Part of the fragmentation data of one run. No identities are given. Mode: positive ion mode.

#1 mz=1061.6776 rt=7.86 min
       m/z  rel. int.
---------------------
  407.2408        145
  643.3800        177
  645.3544        155
  715.4436        138
  813.4885        158
  881.5366        140
  901.5607        257
  973.5872        185
 1059.6649        519
 1061.6792        999

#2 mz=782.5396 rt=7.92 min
       m/z  rel. int.
---------------------
  201.0379        999
  202.0448        308
  203.0537        920
  320.2547        518
  390.2965        570
  404.3157        421
  554.3293        330
  583.3702        269
  612.3754        372
  782.5437        809

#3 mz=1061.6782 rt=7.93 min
       m/z  rel. int.
---------------------
  741.4605        116
  743.4522        117
  755.4689        125
  771.4614        135
  901.5671        256
  903.5638        151
  973.5773        159
  975.6147        133
 1059.6665        245
 1061.6709        999

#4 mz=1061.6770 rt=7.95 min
       m/z  rel. int.
---------------------
  333.2044         88
  629.3627        108
  741.4438        131
  755.4747        105
  771.4556         97
  901.5679        181
  902.5768        112
  975.6046        126
 1059.6621        212
 1061.6750        999

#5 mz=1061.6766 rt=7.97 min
       m/z  rel. int.
---------------------
  335.2165        158
  461.2478        134
  557.3447        115
  717.4476        111
  901.5707        248
  971.5679        137
  973.5911        119
  974.5898        114
 1059.6638        278
 1061.6774        999

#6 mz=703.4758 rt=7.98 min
       m/z  rel. int.
---------------------
  209.1156        295
  303.1562        498
  335.2183        463
  391.2471        409
  463.2641        459
  527.2977        999
  528.3019        372
  597.3735        457
  598.3805        306
  615.3824        946

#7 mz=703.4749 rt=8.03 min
       m/z  rel. int.
---------------------
  263.1268        281
  317.2104        162
  335.2192        177
  446.2632        193
  463.2646        340
  487.2657        999
  488.2675        239
  557.3443        221
  575.3535        452
  615.3843        239

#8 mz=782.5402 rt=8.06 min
       m/z  rel. int.
---------------------
  184.0743         71
  320.2549         52
  384.1548         80
  612.3736         63
  638.3842        999
  639.3914        275
  640.3865        166
  764.5190         74
  765.5476         62
  782.5355        199

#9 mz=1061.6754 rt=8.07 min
       m/z  rel. int.
---------------------
  277.2145        190
  603.3535        201
  615.3499        221
  645.3659        185
  717.4701        201
  729.4544        226
  745.4501        199
  973.5901        205
 1059.6653        648
 1061.6783        999

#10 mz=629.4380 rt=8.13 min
       m/z  rel. int.
---------------------
  207.1008        283
  247.1286        354
  261.1475        209
  305.1371        267
  317.2079        999
  318.2136        220
  335.2183        367
  501.3188        477
  541.3497        784
  542.3535        253

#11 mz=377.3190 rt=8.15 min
       m/z  rel. int.
---------------------
  149.1353        180
  157.1025        999
  159.1192        502
  171.1190        104
  195.1173        125
  197.1324        159
  211.1485        139
  223.1465        135
  252.1846        103
  377.3183        509

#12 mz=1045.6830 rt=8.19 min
       m/z  rel. int.
---------------------
  629.3637        152
  699.4421        121
  717.4618        130
  797.4872        138
  811.4965        150
  827.5714        128
  885.5724        171
  957.5956        605
  958.5958        290
 1045.6857        999

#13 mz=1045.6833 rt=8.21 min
       m/z  rel. int.
---------------------
  683.4516         82
  755.4693        113
  797.4846        112
  867.5647        100
  885.5776        200
  957.5956        460
  958.6026        240
  959.6081         88
 1043.6715        107
 1045.6849        999

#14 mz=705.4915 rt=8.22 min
       m/z  rel. int.
---------------------
  211.0595        437
  223.1328        279
  311.1477        254
  335.2180        276
  463.2664        799
  487.2661        977
  488.2676        255
  575.3575        545
  617.4011        999
  618.4058        317

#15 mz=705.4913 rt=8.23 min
       m/z  rel. int.
---------------------
  207.1001        284
  263.1256        236
  423.2347        363
  435.2363        224
  463.2662        375
  487.2661        999
  488.2699        275
  557.3452        386
  575.3577        587
  617.4029        443

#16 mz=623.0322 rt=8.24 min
       m/z  rel. int.
---------------------
  393.9693        205
  413.9752        124
  415.9726        145
  455.9874        190
  475.9927        198
  477.9883        365
  540.0066        999
  541.0100        126
  558.0162        311
  623.0323        943

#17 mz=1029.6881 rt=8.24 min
       m/z  rel. int.
---------------------
  333.2039        206
  701.4453        268
  797.4814        183
  883.5952        183
  885.5676        203
  939.5956        232
  941.5958        457
  942.5956        323
 1027.6802        390
 1029.6891        999

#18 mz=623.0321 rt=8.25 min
       m/z  rel. int.
---------------------
  393.9705        202
  413.9762        165
  415.9714        131
  455.9897        195
  475.9938        212
  477.9901        353
  540.0061        999
  541.0101        125
  558.0169        323
  623.0323        866

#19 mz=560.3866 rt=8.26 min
       m/z  rel. int.
---------------------
  291.0793        151
  347.1402        401
  348.1450        115
  403.2020        999
  404.2090        255
  448.2673        113
  459.2662        432
  460.2736        125
  515.3298        167
  560.3917        192

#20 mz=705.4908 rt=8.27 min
       m/z  rel. int.
---------------------
  207.1040        241
  263.1230        219
  423.2344        317
  447.2351        999
  448.2385        456
  543.3714        268
  559.3569        247
  575.3534        313
  577.3699        286
  705.4990        213

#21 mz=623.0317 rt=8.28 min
       m/z  rel. int.
---------------------
  331.9532         88
  393.9685        211
  413.9770        129
  415.9722        101
  455.9871        152
  475.9910        212
  477.9881        356
  540.0053        919
  558.0173        295
  623.0313        999

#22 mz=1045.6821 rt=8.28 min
       m/z  rel. int.
---------------------
  741.4589        177
  795.4663        183
  797.4813        174
  883.5517        293
  955.5746        539
  956.5833        329
  957.5938        439
  958.6011        175
 1043.6674        999
 1045.6816        973

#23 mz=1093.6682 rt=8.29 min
       m/z  rel. int.
---------------------
  265.1456        242
  293.1342        295
  449.2524        332
  461.2520        289
  505.2778        255
  577.3301        258
  587.3583        280
  615.3557        300
  921.5527        290
 1093.6687        999

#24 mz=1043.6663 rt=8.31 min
       m/z  rel. int.
---------------------
  109.1048        227
  333.1979        219
  699.4468        169
  741.4596        182
  785.4867        168
  883.5574        264
  955.5749        287
  956.5956        257
  957.5954        174
 1043.6650        999

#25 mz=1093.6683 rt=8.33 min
       m/z  rel. int.
---------------------
  405.2255        237
  449.2472        298
  561.3467        344
  577.3389        389
  591.3448        250
  661.3548        282
  749.4448        326
  921.5561        683
  922.5659        344
 1093.6677        999

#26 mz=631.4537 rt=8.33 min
       m/z  rel. int.
---------------------
  207.1007        589
  233.1156        519
  291.1196        130
  305.1387        121
  317.2100        667
  319.2244        135
  389.2274        139
  501.3163        999
  502.3196        238
  631.4563        193

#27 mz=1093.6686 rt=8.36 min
       m/z  rel. int.
---------------------
  559.3271        332
  577.3321        441
  589.3356        333
  645.3633        244
  659.3754        360
  661.3626        423
  749.4428        625
  921.5611        857
  922.5546        428
 1093.6788        999

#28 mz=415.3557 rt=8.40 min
       m/z  rel. int.
---------------------
  109.1049        250
  147.1191        188
  159.1194        221
  171.0065        279
  189.0175        603
  301.1405        926
  302.1458        315
  397.3454        276
  413.2651        999
  415.3543        595

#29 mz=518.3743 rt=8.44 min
       m/z  rel. int.
---------------------
  249.0668         45
  305.1294        255
  306.1325         41
  361.1917        999
  362.1943        216
  417.2534        346
  418.2585         92
  473.3188        114
  474.3207         30

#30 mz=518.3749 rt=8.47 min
       m/z  rel. int.
---------------------
  171.1155         42
  249.0668         71
  305.1303        284
  306.1380         78
  361.1323         36
  361.1895        999
  362.1952        167
  417.2533        349
  418.2590        114
  473.3218        125

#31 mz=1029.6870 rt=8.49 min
       m/z  rel. int.
---------------------
  335.2181        185
  557.3481        190
  729.4532        170
  781.4960        184
  869.5780        332
  941.6031        519
  942.6039        314
  943.6047        190
 1027.6719        235
 1029.6869        999

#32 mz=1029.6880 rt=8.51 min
       m/z  rel. int.
---------------------
  557.3437        343
  617.3633        323
  629.3657        466
  701.4644        332
  717.4495        326
  869.5778        490
  939.5795        421
  941.5974        699
 1027.6742        509
 1029.6808        999

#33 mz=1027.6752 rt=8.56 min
       m/z  rel. int.
---------------------
  149.1366        393
  251.1250        463
  277.2150        638
  293.2122        454
  335.2184        514
  757.4842        376
  939.5844        822
  941.6010        636
  942.6064        408
 1027.6692        999

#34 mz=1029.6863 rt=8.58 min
       m/z  rel. int.
---------------------
  335.2140        468
  601.3682        307
  741.4503        301
  769.4905        337
  857.5783        305
  939.5916        313
  941.5964        633
  942.6053        399
 1027.6766        819
 1029.6912        999

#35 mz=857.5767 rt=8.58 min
       m/z  rel. int.
---------------------
  335.2192        343
  393.3478        589
  411.3611        999
  412.3591        269
  429.3725        388
  527.3262        274
  617.3629        280
  769.4911        607
  770.4975        340
  857.5819        323

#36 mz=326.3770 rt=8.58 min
       m/z  rel. int.
---------------------
  165.0893         40
  166.1666         37
  181.1608         34
  183.0743         37
  250.1544         36
  271.1438         37
  284.3065         62
  310.3122         50
  324.3243        133
  326.3752        999

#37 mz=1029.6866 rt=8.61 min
       m/z  rel. int.
---------------------
  333.2046        209
  335.2172        214
  739.4743        189
  853.5123        432
  854.5173        225
  941.5975        803
  942.6063        471
  943.6011        201
 1027.6667        231
 1029.6875        999

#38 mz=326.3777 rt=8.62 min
       m/z  rel. int.
---------------------
   95.0906         47
   98.9856         39
  115.9657         32
  142.1241         31
  147.1208         32
  205.0539         31
  215.2294         31
  282.2969         31
  324.3288        136
  326.3758        999

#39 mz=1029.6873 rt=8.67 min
       m/z  rel. int.
---------------------
  629.3676        341
  781.4908        373
  795.5021        209
  853.5064        381
  854.5129        207
  923.5872        212
  941.5984        999
  942.6006        673
  943.6011        238
 1029.6897        734

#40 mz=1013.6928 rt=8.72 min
       m/z  rel. int.
---------------------
  333.2050        148
  685.3903        164
  741.4937        204
  837.5179        221
  907.5977        209
  908.5906        228
  925.6010        999
  926.6059        554
  927.6200        154
 1013.6959        836

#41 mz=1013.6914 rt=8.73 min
       m/z  rel. int.
---------------------
  335.2203        191
  741.4892        188
  781.4885        226
  837.5089        181
  853.5848        239
  907.5965        237
  925.6032        999
  926.6060        571
  927.6140        195
 1013.6933        787

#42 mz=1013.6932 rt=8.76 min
       m/z  rel. int.
---------------------
  685.4641        328
  701.4545        331
  741.4816        400
  851.5709        305
  853.5812        386
  885.5701        407
  925.6050        826
  926.5994        472
 1011.6739        319
 1013.6879        999

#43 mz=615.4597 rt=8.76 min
       m/z  rel. int.
---------------------
  147.1199         86
  207.1007        999
  208.0989        132
  209.1017         59
  317.2123         82
  319.2390         61
  321.2360         93
  335.2179         74
  337.2341        211
  615.4630         92

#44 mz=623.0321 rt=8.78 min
       m/z  rel. int.
---------------------
  393.9704        212
  413.9759        136
  415.9728        144
  455.9867        211
  475.9923        224
  477.9893        342
  540.0068        968
  541.0109        138
  558.0175        295
  623.0333        999

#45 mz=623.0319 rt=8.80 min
       m/z  rel. int.
---------------------
  331.9530        113
  393.9703        230
  413.9747        157
  415.9704        177
  455.9865        173
  475.9927        215
  477.9889        394
  540.0046        965
  558.0157        316
  623.0316        999

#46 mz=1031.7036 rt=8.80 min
       m/z  rel. int.
---------------------
  181.0471        249
  333.2026        221
  335.2155        230
  727.4826        211
  757.4843        205
  769.4814        262
  943.6122        835
  944.6166        730
 1029.6924        341
 1031.7015        999

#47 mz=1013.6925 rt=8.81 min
       m/z  rel. int.
---------------------
  317.2096        372
  699.4421        410
  741.4777        412
  851.5736        555
  923.5870        999
  924.5919        448
  925.5953        672
  926.6100        338
 1011.6763        733
 1013.7034        663

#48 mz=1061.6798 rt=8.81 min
       m/z  rel. int.
---------------------
  181.0488        463
  249.1073        399
  265.1459        322
  353.1583        337
  393.2260        402
  433.2563        395
  449.2476        360
  587.3596        327
  617.3691        480
 1061.6754        999

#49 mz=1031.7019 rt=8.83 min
       m/z  rel. int.
---------------------
  333.2017        180
  335.2174        170
  629.3645        233
  717.4507        157
  769.4894        175
  783.5048        180
  943.6125        999
  944.6168        515
 1029.6787        209
 1031.6980        861

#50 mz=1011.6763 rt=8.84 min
       m/z  rel. int.
---------------------
  277.2187        323
  559.4518        250
  699.4432        294
  711.4511        270
  763.4729        248
  883.5557        250
  923.5839        469
  924.5822        262
  925.5984        229
 1011.6838        999

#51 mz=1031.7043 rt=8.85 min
       m/z  rel. int.
---------------------
  335.2148        189
  629.3724        214
  701.4670        161
  717.4581        164
  783.5004        166
  857.5782        167
  871.5908        222
  943.6134        818
  944.6199        523
 1031.7018        999

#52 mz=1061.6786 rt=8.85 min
       m/z  rel. int.
---------------------
  393.2218        547
  587.3573        407
  617.3652        605
  618.3650        437
  629.3682        563
  683.3843        432
  685.3951        490
  701.3774        484
  801.4809        672
 1061.6807        999

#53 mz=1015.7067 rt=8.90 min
       m/z  rel. int.
---------------------
  335.2201        264
  701.4606        264
  797.4846        300
  885.5715        273
  925.6044        730
  926.5994        323
  927.6154        586
  928.6279        286
 1013.7021        525
 1015.7027        999

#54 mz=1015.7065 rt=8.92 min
       m/z  rel. int.
---------------------
  317.2062        280
  433.2501        227
  701.4567        300
  797.4922        239
  855.5878        239
  925.6024        409
  927.6193        725
  928.6248        404
 1013.6859        384
 1015.7122        999

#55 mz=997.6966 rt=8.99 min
       m/z  rel. int.
---------------------
  335.2216        271
  727.4730        290
  757.4897        473
  821.5245        334
  869.5728        289
  891.5905        382
  907.5907        256
  909.6062        999
  910.6103        529
  997.6913        623

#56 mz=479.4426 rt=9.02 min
       m/z  rel. int.
---------------------
  166.1343         69
  167.0666         75
  207.1015         67
  231.1359         62
  251.0457        113
  252.0473         89
  253.0413         75
  422.4957         65
  477.4847         71
  479.4405        999

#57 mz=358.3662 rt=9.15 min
       m/z  rel. int.
---------------------
   97.0860         69
  142.1593         55
  226.2564         58
  282.3134        519
  283.3174        117
  284.3310        999
  285.3321        179
  310.3488         80
  356.3840         96
  358.3636        100

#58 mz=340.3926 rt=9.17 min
       m/z  rel. int.
---------------------
  338.3387         13
  338.3749          6
  340.3913        999

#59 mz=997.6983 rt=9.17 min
       m/z  rel. int.
---------------------
  335.2167        469
  597.3744        361
  669.4008        369
  821.5168        924
  822.5218        520
  891.5962        438
  892.6023        362
  909.6088        999
  910.6144        626
  997.6987        387

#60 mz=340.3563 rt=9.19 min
       m/z  rel. int.
---------------------
  102.0936          5
  256.2648          5
  340.3562        999

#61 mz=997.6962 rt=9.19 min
       m/z  rel. int.
---------------------
  317.2061        371
  335.2195        627
  597.3746        432
  669.3976        351
  739.4756        349
  821.5217        642
  891.6003        441
  909.6077        999
  910.6115        470
  997.6972        601

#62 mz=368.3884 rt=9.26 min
       m/z  rel. int.
---------------------
  123.1218         16
  128.1353         16
  130.1612        160
  238.2588         15
  256.2632         96
  257.2588         15
  312.3258        292
  313.3298         36
  366.3636         29
  368.3872        999

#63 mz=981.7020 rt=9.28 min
       m/z  rel. int.
---------------------
  669.4720        278
  741.4941        345
  742.5017        267
  781.5250        326
  805.5291        278
  875.5994        416
  893.6142        999
  894.6149        534
  963.6932        279
  981.7100        422

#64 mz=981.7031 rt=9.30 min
       m/z  rel. int.
---------------------
  317.2068        402
  335.2192        353
  589.3824        267
  669.4644        271
  741.4905        467
  875.6134        313
  893.6141        999
  894.6182        546
  963.6905        287
  981.6964        524

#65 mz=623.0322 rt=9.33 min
       m/z  rel. int.
---------------------
  331.9531        143
  393.9694        231
  413.9747        133
  415.9720        154
  455.9863        245
  475.9924        262
  477.9886        478
  540.0048        999
  558.0164        326
  623.0312        968

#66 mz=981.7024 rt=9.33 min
       m/z  rel. int.
---------------------
  701.4651        503
  741.4860        685
  765.4929        760
  835.5640        492
  853.5795        982
  854.5845        659
  891.5920        402
  893.6100        999
  894.6251        399
  981.7048        921

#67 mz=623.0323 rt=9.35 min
       m/z  rel. int.
---------------------
  331.9535        132
  393.9689        233
  413.9758        173
  415.9713        126
  455.9863        228
  475.9915        225
  477.9879        390
  540.0053        973
  558.0161        329
  623.0333        999

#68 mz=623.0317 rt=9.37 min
       m/z  rel. int.
---------------------
  393.9706        235
  413.9769        119
  415.9729        131
  455.9856        197
  475.9925        182
  477.9887        390
  540.0066        999
  541.0092        123
  558.0165        330
  623.0323        841

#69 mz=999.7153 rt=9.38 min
       m/z  rel. int.
---------------------
  206.1299        209
  335.2167        201
  505.2722        209
  739.4756        208
  757.4866        229
  823.5325        261
  824.5357        213
  911.6277        999
  912.6266        555
  999.7089        492

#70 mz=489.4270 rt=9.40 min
       m/z  rel. int.
---------------------
  487.4112        332
  489.4263        999

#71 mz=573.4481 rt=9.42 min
       m/z  rel. int.
---------------------
  109.1029         33
  119.0928         34
  195.0987         91
  245.2357         36
  299.2002         52
  317.2092        999
  318.2112        179
  473.3469         36
  573.4462        962

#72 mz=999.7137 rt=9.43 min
       m/z  rel. int.
---------------------
  335.2187        470
  557.3423        535
  629.3640        616
  757.4808        551
  781.4911        725
  783.5020        502
  869.5833        562
  911.6258        999
  912.6185        466
  999.7073        711

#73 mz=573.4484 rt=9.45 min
       m/z  rel. int.
---------------------
  173.1446         66
  195.0972         54
  199.1501         47
  208.0972         49
  208.1345         44
  299.1992         52
  317.2086        999
  318.2116        219
  571.6082         52
  573.4446        755

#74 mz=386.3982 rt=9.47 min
       m/z  rel. int.
---------------------
  282.3145        658
  283.3189         91
  284.3317        999
  285.3373        141
  300.3239        957
  301.1544         46
  301.3301        159
  338.3782         54
  368.3903        244
  369.3904         55

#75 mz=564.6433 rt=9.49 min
       m/z  rel. int.
---------------------
  256.2981         14
  264.2646         35
  282.2737         46
  299.3028         15
  310.3142         33
  311.3205         17
  312.3644         17
  327.3382         31
  562.6484         18
  564.6420        999

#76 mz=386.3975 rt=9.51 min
       m/z  rel. int.
---------------------
  282.3137        832
  283.3159         84
  284.3319        999
  285.3329        228
  300.3257        962
  301.3246        173
  368.3881        118
  369.3884         54
  384.4056        159
  386.3979         48

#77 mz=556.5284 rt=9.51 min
       m/z  rel. int.
---------------------
  256.2625        354
  264.2680        907
  265.2597        339
  282.2810        999
  283.2831        244
  300.2896        864
  301.2908        220
  318.3025        275
  538.5166        489
  539.5243        224

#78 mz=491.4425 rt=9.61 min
       m/z  rel. int.
---------------------
  105.0742         24
  107.0868         43
  133.1009         21
  133.9745         20
  153.0916         21
  161.1068         20
  389.2176         19
  489.3202         36
  489.4264        383
  491.4424        999

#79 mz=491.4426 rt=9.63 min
       m/z  rel. int.
---------------------
  109.1036         22
  291.1859         21
  317.2046         21
  318.7889         26
  343.1667         20
  354.8112         28
  489.3029         20
  489.3705         21
  489.4247        374
  491.4407        999

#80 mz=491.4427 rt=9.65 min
       m/z  rel. int.
---------------------
   96.0908         22
  123.1218         27
  138.0568         27
  197.1308         27
  251.1328         23
  329.8227         28
  334.8085         37
  337.8282         25
  489.4294        252
  491.4407        999

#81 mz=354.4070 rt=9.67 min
       m/z  rel. int.
---------------------
   97.1022         27
  150.1197         20
  193.0220         20
  238.2523         23
  324.3683         21
  336.3661         82
  352.3583         42
  352.4023         32
  354.4066        999

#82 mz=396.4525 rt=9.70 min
       m/z  rel. int.
---------------------
  151.1511         58
  172.2060         60
  208.9632         67
  228.2659        119
  284.3369         66
  339.3781         69
  345.1873         56
  379.0802         59
  394.4472         72
  396.4546        999

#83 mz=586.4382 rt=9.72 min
       m/z  rel. int.
---------------------
  362.1900        198
  418.2514        449
  419.2569        109
  474.3143        999
  475.3175        374
  476.3208         75
  530.3746        306
  531.3786        139
  558.0170         93
  586.4341         60

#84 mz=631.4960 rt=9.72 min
       m/z  rel. int.
---------------------
  362.1935         45
  418.2499        255
  419.2552         77
  474.3118        999
  475.3144        336
  476.3174         60
  530.3793        636
  531.3788        218
  586.4375        424
  587.4526         86

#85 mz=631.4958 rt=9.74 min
       m/z  rel. int.
---------------------
  418.2540        201
  419.2542        109
  474.3163        999
  475.3155        348
  530.3737        798
  531.3807        231
  586.4423        538
  587.4351        212
  588.4427         94
  629.5587        102

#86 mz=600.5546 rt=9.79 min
       m/z  rel. int.
---------------------
  252.2691        159
  264.2666        427
  265.2534        267
  270.2782         97
  282.2774        999
  283.2839        168
  300.2917        397
  317.2026        114
  582.5406        241
  583.5535         82

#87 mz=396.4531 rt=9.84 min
       m/z  rel. int.
---------------------
  121.1033         67
  157.1050        118
  173.1014         55
  176.1530         57
  189.0128         56
  199.1474         68
  200.2423         55
  310.3492         66
  394.3965        149
  396.4520        999

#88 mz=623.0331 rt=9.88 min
       m/z  rel. int.
---------------------
  289.9456        119
  331.9539        146
  393.9694        271
  413.9767        145
  455.9896        285
  475.9935        297
  477.9931        561
  540.0090        999
  558.0208        267
  623.0333        812

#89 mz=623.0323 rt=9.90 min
       m/z  rel. int.
---------------------
  331.9527        247
  351.9588        159
  393.9722        281
  413.9748        277
  475.9925        262
  477.9897        616
  540.0074        999
  541.0101        177
  558.0189        311
  623.0296        963

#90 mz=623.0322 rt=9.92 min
       m/z  rel. int.
---------------------
  331.9550        177
  393.9720        266
  413.9760        148
  415.9720        172
  455.9860        268
  475.9987        264
  477.9875        369
  540.0037        999
  558.0172        355
  623.0333        923

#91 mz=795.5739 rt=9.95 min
       m/z  rel. int.
---------------------
  207.0993        241
  317.2796        178
  333.2015        291
  367.2104        278
  411.3610        298
  451.3534        999
  452.3674        183
  635.4647        441
  636.4725        214
  795.5840        150

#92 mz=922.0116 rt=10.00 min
       m/z  rel. int.
---------------------
  133.0620         63
  139.0772        106
  140.0713         58
  147.9229         68
  303.0328         64
  372.1067         80
  411.2391         55
  488.2140         57
  537.2778         57
  922.0153        999

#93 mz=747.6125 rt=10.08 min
       m/z  rel. int.
---------------------
  133.1038         10
  221.1176          9
  268.2737          8
  313.2718          8
  447.2811          8
  467.3677         11
  493.3718          8
  535.3412         10
  745.5816         22
  747.6121        999

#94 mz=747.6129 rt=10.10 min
       m/z  rel. int.
---------------------
  145.1044          6
  151.1123          6
  257.2503          6
  453.3326          7
  467.3681          9
  491.3696          6
  610.9777          6
  745.5286          6
  745.6067         21
  747.6120        999

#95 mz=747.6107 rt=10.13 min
       m/z  rel. int.
---------------------
   97.0995          8
  121.0987         11
  161.1345          8
  207.0996         11
  225.1641         10
  333.2003         13
  335.2156         10
  456.3949          9
  745.6042         18
  747.6129        999

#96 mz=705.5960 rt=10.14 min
       m/z  rel. int.
---------------------
  190.1261        221
  245.1187        196
  286.1445        219
  304.1543        330
  322.1669        258
  350.1614        440
  434.2863        199
  495.2650        143
  551.3319        140
  705.6038        999

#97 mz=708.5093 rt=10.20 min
       m/z  rel. int.
---------------------
  439.2021        312
  440.2146         84
  495.2644        999
  496.2681        316
  551.3269        739
  552.3319        393
  607.3918        703
  608.3925        302
  663.4535        400
  664.4564        161

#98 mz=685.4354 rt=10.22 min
       m/z  rel. int.
---------------------
  685.4348        999

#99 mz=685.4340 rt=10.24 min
       m/z  rel. int.
---------------------
  685.4339        999

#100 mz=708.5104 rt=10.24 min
       m/z  rel. int.
---------------------
  439.2012        191
  495.2641        944
  496.2663        260
  551.3267        999
  552.3307        340
  553.3317         74
  607.3890        816
  608.3925        348
  663.4520        489
  664.4563        215

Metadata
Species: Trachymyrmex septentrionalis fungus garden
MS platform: maXis
Material: fungus garden
Time: day 0
Treatment: untreated (dry)
Extract: dichloromethane:methanol 2:1
Study: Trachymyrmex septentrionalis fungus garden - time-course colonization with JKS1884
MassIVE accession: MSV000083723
